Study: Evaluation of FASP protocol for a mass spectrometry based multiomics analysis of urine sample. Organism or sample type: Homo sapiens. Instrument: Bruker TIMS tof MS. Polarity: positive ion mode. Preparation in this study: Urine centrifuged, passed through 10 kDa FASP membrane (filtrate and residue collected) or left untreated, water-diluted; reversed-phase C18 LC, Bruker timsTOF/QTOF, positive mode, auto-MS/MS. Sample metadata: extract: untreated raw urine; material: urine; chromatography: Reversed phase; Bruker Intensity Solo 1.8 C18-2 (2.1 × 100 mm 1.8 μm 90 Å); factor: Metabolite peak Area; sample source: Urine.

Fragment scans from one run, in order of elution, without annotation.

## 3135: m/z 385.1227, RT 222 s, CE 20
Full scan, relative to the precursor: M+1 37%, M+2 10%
strong (>30%): 88.0197 136.0599 250.0704
medium (5-30%): 120.0424 134.0244 145.0474 147.0435 148.0385 156.0388 180.0997 193.9730 202.1034 210.0745 278.0403 281.9851 309.0895
weak (<5%): 133.0901

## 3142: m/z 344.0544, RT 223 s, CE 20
strong (>30%): 45.0344 61.0393 130.0474 136.1091 167.0285 168.0623 168.1000 169.0411 170.0402 216.0180 283.0392 344.0528
medium (5-30%): 112.0463 120.0796 127.0489 148.0365 150.0891 152.0290 167.0503 182.0793 260.0919 284.0342

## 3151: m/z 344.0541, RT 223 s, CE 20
strong (>30%): 43.0176 112.0483 149.0398 150.0873 167.0291 168.0324 169.0553 344.0543
medium (5-30%): 90.0143 112.0866 132.0413 136.0723 142.9405 152.0283 168.9694 170.0383 182.0667 206.0432 225.9740 228.1667 326.1165

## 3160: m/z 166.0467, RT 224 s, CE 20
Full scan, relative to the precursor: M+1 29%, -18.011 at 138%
strong (>30%): 44.0494 108.0421 151.0591
medium (5-30%): 70.8966 117.9710 122.0117 156.0510 156.9279

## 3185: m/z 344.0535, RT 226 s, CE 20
strong (>30%): 43.0166 45.0325 57.0688 124.0340 147.0427 150.0545 152.0271 152.0712 161.0578 167.0549 169.0574 171.0864 177.0614 184.4283 199.0181 199.0686 215.0173 226.0509 255.9634 344.0558
medium (5-30%): 167.0263 327.0846

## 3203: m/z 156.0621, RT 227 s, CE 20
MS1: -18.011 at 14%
strong (>30%): 41.0467 43.0298 54.0347 56.0380 58.0513 69.0310 70.0163 72.0539 84.0549 102.0646 129.0768
medium (5-30%): 126.9000 128.0356

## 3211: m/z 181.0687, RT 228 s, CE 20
strong (>30%): 42.0334 56.0484 58.0286 124.0476 134.0941 135.0275
medium (5-30%): 92.6702 103.9980 111.9536 134.8793 134.9541

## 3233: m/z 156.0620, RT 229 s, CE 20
strong (>30%): 43.0284 45.0475 56.0369 58.0536 68.0342 68.0498
medium (5-30%): 50.8982 56.9726 69.0272 119.9527

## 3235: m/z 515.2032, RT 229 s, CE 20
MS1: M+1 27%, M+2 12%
strong (>30%): 112.0484
medium (5-30%): 69.0321 121.0624 126.8925 162.0191 165.0898 184.0743 196.0598 220.9717 233.1076 251.9809 258.1037 259.1086 323.0668 394.9923 437.2787
weak (<5%): 188.0332 515.2100

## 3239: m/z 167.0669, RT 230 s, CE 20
strong (>30%): 43.0116 67.0400 69.9901 98.0574 122.0603 136.0138
medium (5-30%): 40.9222 42.0320 101.0949 121.1469 135.1715 150.0969 164.8418

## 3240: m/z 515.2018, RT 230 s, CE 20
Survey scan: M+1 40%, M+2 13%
strong (>30%): 112.0488
medium (5-30%): 123.0520 148.0374 193.1226 199.9393 224.9746 239.0088 247.9826 258.1069 280.1099 311.0185 343.0568 453.9136

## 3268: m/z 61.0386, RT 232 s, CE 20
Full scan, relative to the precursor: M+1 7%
strong (>30%): 44.0169 44.0486
medium (5-30%): 40.2842 42.7335 47.0110

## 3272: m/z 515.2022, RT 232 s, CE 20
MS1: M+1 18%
strong (>30%): 112.0478 258.1048
medium (5-30%): 57.0672 71.0846 73.0932 113.0442 146.0558 148.0378 166.0476 219.0811 258.1413 259.1081 274.0875 359.1979
weak (<5%): 140.9832 168.0739 233.1082 323.0388

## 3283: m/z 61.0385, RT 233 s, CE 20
strong (>30%): 57.9856
medium (5-30%): 46.7012 58.0716

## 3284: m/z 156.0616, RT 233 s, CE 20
strong (>30%): 43.0309 44.0158 57.0433 84.0538
medium (5-30%): 52.0263 72.0328 141.0376

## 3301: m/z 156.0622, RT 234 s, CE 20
strong (>30%): 43.0290 56.0353
medium (5-30%): 68.0373 110.0557
weak (<5%): 52.0150 55.8934 116.9439

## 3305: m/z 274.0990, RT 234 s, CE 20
strong (>30%): 41.0257 43.0537 44.0127 53.0379 57.0340 70.0633 85.0276 186.1080 274.0991
medium (5-30%): 41.0389 57.0448 116.0683 158.0912 172.0169 175.1195 178.3520 182.0562 184.0233 198.1095 199.0582 207.0983 228.0909

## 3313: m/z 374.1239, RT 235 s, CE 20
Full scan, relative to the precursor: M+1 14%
strong (>30%): 110.0328 111.0357 200.0998 225.0590 242.0817
medium (5-30%): 42.9639 46.9335 56.9892 64.9295 120.9927 129.0440 131.0859 133.0456 137.0656 176.1250 179.0578 190.1762 200.2016 214.0246 220.0070 349.0331 357.1449

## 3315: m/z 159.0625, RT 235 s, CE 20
strong (>30%): 70.9560 72.9359 112.9635
medium (5-30%): 87.9140

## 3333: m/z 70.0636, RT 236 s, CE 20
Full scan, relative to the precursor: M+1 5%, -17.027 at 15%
strong (>30%): 41.0369
medium (5-30%): 52.3192 70.0626

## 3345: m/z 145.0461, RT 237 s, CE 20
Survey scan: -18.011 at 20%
strong (>30%): 47.5492 48.7862 59.1087 59.2634 64.3255 76.1545 88.3389 95.0686 101.4952 104.1744 105.5941 109.9389 111.5681 121.2697 135.3561 138.7509 141.9798

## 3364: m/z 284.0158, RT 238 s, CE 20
strong (>30%): 42.8796 43.0170 43.0535 44.0481 45.0332 55.0528 57.0531 57.0673 71.0862 97.0665 113.0690 127.0840 135.0253 141.0652 147.0431 152.0544 152.0659 153.0521 185.0574 187.0356 204.0624 265.1423

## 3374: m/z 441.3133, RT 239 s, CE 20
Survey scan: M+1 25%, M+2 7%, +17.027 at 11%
strong (>30%): 45.0333 121.0612 130.0599 174.0183 177.1231 195.0734 204.0874 242.0607 247.2007 278.9665 309.0624 337.0811 427.6652
medium (5-30%): 44.9959 75.0503 106.9519 121.9916 133.0849 138.0760 227.1255 285.0644 369.1048

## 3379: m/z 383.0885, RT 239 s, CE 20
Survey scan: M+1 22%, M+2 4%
strong (>30%): 99.0526 119.0353 134.0253 194.0753 199.0183 207.0626 208.0385 208.0537 213.0421 221.0603
medium (5-30%): 58.9637 66.9652 84.9319 90.9099 96.9381 157.8625 170.1876 262.0355 264.0174 298.7768 299.3395 383.0937

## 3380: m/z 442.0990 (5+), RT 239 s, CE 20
strong (>30%): 45.0326 57.0691
medium (5-30%): 46.0645 58.0725 61.0371 62.0589 165.0863 170.0152 177.1232 234.0799 268.0726 269.1010 271.1493 345.1721 398.0973 442.1003 623.5568
weak (<5%): 124.3649 307.2581 502.8881 512.0441 524.1790

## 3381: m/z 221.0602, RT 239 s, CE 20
strong (>30%): 45.0329 56.0489 56.0606 90.0518 130.0492 130.0637 134.9820 158.0538 175.0809
medium (5-30%): 41.0370 42.4709 53.0359 53.7891 54.3832 60.2841 61.8155 65.7400 130.0743 159.9652 202.1027

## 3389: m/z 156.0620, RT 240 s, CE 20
strong (>30%): 43.0284 56.0358 56.0606 60.0442 68.0338 69.9913 72.0541 84.0537
medium (5-30%): 53.0370 55.9332 57.0010 65.9339 67.0525 81.0448 114.0974

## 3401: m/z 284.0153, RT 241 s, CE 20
strong (>30%): 41.0370 45.0326
medium (5-30%): 43.0278 43.0349 44.0506 46.0301 57.0692 60.0002 60.0546 110.0703 116.0680 127.0859 127.9998 137.0929 152.0542 175.0778 193.0985 204.0585 209.1366 221.1393

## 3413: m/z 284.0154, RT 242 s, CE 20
strong (>30%): 43.0546 45.0331 55.0521 57.0692 93.0425 156.0746 157.0598
medium (5-30%): 44.0485 47.7728 73.0282 81.0422 110.0711 113.0674 123.0517 153.0611 273.0474

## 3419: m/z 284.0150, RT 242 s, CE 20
strong (>30%): 43.0289 44.0494 45.0328 57.0684 61.0527 70.0270 70.0641 79.5739 83.0852 95.0595 103.0511 105.0520 110.0694 116.0698 136.0724 141.0632 150.1331 152.0541 204.0588 204.0742
medium (5-30%): 53.0026 132.2735

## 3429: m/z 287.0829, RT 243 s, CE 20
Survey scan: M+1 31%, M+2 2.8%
strong (>30%): 42.0328 123.0523 124.0477 142.0584 145.0733 183.0543 185.1227 186.9860 200.0219 212.9634 241.1150 253.1123 260.0968
medium (5-30%): 83.9858 98.1022 106.8479 109.0327 128.9175 152.0530 224.0872 253.9960

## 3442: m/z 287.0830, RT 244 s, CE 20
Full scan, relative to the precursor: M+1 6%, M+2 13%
strong (>30%): 42.0327 67.0516 72.9360 81.0425 107.0719 116.0677 121.0757 124.0512 134.0574 137.0643 139.0827 142.0582 156.0827 202.0521 205.0923 241.1174
medium (5-30%): 40.9041 99.8755 107.1112 123.8414 148.9438 259.0604

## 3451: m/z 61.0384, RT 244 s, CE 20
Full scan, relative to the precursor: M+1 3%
strong (>30%): 44.0120 52.7064 54.0835

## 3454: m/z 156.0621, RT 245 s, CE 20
strong (>30%): 43.0289
medium (5-30%): 42.0325 68.0386 84.0317 84.0539 110.0495 111.0355 130.0881
weak (<5%): 49.0324 138.9991

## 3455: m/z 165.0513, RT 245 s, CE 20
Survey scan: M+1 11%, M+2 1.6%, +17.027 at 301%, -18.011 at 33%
strong (>30%): 57.9337 79.0540 93.0049
medium (5-30%): 56.9726 126.0480 131.9890 134.8939

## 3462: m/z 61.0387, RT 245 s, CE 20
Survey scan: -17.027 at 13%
strong (>30%): 45.0606
medium (5-30%): 55.7642 57.6222

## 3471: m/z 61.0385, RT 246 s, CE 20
strong (>30%): 44.0494 45.9874
medium (5-30%): 40.1756 47.1491 56.6539

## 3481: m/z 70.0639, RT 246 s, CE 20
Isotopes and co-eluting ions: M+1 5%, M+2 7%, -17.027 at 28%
strong (>30%): 44.0492 70.0625
medium (5-30%): 42.6657 53.1604

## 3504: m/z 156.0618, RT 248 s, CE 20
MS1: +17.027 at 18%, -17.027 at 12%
strong (>30%): 43.0290 51.0213 55.0282 56.0366 58.0514 104.0465 130.0640
medium (5-30%): 53.9495 103.0546 124.0129

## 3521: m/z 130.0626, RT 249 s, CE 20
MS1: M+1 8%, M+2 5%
strong (>30%): 50.0136 51.0219 56.0473 77.0365 103.0571 130.0606
medium (5-30%): 66.0616 71.8979 120.1318

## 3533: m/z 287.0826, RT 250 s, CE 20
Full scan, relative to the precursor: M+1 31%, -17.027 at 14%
strong (>30%): 84.0783 128.0512 175.1043 200.1041 219.0084 236.0387 270.1017
medium (5-30%): 109.0032 139.9402 163.8746 167.8093 193.2271 225.2841 237.0789 277.1659 285.3528

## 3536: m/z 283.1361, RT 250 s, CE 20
strong (>30%): 43.0535 45.0326 55.0532 57.0689 136.0242 152.0563
medium (5-30%): 41.0378 56.0567 70.0655 95.0596 112.0835 118.0305 123.0766 127.0843 156.0751 187.0316 192.0602 194.9809 200.1977 204.0581 215.2567 222.0797

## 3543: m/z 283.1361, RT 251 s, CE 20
strong (>30%): 42.0329 46.0642 55.0539 70.0625 71.0472 72.0793 110.0674 127.0879 170.5011 183.1105 187.0307 238.0114 238.1277 239.0651 239.1376
medium (5-30%): 54.0869 69.0700 81.0336 156.0711 229.1319 265.1164

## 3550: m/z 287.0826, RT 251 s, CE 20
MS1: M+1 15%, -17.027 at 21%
strong (>30%): 56.0500 88.0421 133.0761 171.0476 269.1085
medium (5-30%): 47.0520 84.0175 107.8804 136.1197 146.8146 211.1464 262.1411 274.7195

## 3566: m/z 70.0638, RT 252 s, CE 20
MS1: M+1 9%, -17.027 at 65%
strong (>30%): 54.0316 55.0298 55.9325 68.0510 70.0635
medium (5-30%): 40.6472 41.5692 42.0337 53.9968 54.8665 59.8067 60.3916 60.6753 61.6402 63.1985

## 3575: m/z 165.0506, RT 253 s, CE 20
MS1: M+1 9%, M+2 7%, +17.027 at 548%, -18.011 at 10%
strong (>30%): 53.0388
medium (5-30%): 57.9639 60.0111 93.0064

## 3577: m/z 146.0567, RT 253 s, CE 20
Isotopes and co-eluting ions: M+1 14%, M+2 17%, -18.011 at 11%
strong (>30%): 53.0370 56.9641 66.0401
medium (5-30%): 49.0324 85.9445 134.8611

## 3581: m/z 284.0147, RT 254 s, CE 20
strong (>30%): 42.0420 45.0326 122.0688 123.0757 135.0286 152.0543 158.0540
medium (5-30%): 56.0496 59.0002 68.0485 93.0444 95.0580 110.0707 139.1104 141.0171 153.0576 157.0773 165.9940 187.0337 207.0531 237.1301 284.0184

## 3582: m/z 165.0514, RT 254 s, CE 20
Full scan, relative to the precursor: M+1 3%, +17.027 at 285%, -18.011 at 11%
strong (>30%): 43.0433
medium (5-30%): 101.9533 153.9221 160.8665

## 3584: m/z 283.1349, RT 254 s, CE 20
strong (>30%): 45.0327 71.0861 85.1000 89.0552 110.0687 152.0547 156.0737
medium (5-30%): 41.0379 43.0165 60.0449 67.0542 69.0702 83.0849 94.0494 110.0316 112.0469 133.0508 169.0614 173.3078 186.0888 204.0602 221.1353

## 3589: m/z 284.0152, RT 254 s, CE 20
strong (>30%): 43.0531 45.0324 68.0476 72.0800 81.0303 98.0585 110.0691 110.0776 111.0671 113.0928 114.0637 135.0275 152.0555 178.0985 186.0678 204.0605 237.1564
medium (5-30%): 56.0497 74.0056 109.0474 136.0263 156.0551

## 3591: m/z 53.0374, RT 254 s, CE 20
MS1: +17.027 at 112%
strong (>30%): 53.0017 53.0125

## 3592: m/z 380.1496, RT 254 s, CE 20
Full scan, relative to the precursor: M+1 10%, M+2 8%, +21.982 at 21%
strong (>30%): 123.0416 171.0847 182.0795 199.0801 216.0284
medium (5-30%): 43.0554 119.0452 136.0739 138.0811 159.0638 165.0536 166.0531 174.0866 191.9729 201.0182 201.0347 203.0787 218.0439 223.0350 230.1322 262.0345
weak (<5%): 48.0513

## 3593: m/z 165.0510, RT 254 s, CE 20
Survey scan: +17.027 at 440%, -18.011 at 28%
strong (>30%): 53.0370 59.0492
medium (5-30%): 44.3116 72.0019 74.6369 81.3493 84.7582 102.4045 109.2872 129.7880 153.3960

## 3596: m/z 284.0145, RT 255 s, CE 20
strong (>30%): 41.0374 45.0327 56.0301 57.0559 58.0288 72.0789 73.0258 97.0742 152.0526 266.1262
medium (5-30%): 43.0185 57.0685 60.0795 61.0371 69.0312 70.0768 89.0624 122.0707 123.0748 143.9660 238.1210 239.1503

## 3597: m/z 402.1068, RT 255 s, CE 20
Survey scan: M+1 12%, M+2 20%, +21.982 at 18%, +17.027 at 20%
strong (>30%): 74.9356 85.0276 141.0135 148.0355 148.1119 151.0462 160.0718 171.0889 188.9993 199.0800 205.0929 211.1417 221.0600 221.0830 253.0152 270.0785 324.0739 385.0356
medium (5-30%): 79.0117 134.0565 145.8510 174.0352

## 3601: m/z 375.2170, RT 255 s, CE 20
strong (>30%): 56.0475 57.0733 147.9814 154.0838 165.0495 179.9795 190.0877 260.1973 375.2167
medium (5-30%): 40.6692 41.9155 44.2258 51.6709 54.4134 58.3018 64.5249 75.1947 84.4589 323.9541 364.2410

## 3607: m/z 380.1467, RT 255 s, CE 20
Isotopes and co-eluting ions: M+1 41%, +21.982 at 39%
strong (>30%): 45.0333 61.0373 119.0462 123.1443 156.0624 165.0515 166.0537 171.0851 182.0809 199.0807 203.0763 231.0051
medium (5-30%): 112.0188 123.0434 136.0691 136.0791 138.0298 139.0359 139.0712 159.9828 231.0574 362.1149

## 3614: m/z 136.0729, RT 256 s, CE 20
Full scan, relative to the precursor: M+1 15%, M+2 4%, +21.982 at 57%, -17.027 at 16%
strong (>30%): 51.0245 65.0371 91.0550 108.0651
medium (5-30%): 116.0075

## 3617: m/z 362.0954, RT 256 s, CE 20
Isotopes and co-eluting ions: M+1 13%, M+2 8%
strong (>30%): 134.0250 151.0733
medium (5-30%): 42.0327 61.0372 88.0214 89.0244 96.0535 118.0631 126.0007 166.0830 237.9994 238.0481 243.7379 254.1116 288.1154 300.9814 315.1299
weak (<5%): 82.0583 146.1507 166.0548 287.7313 293.8474
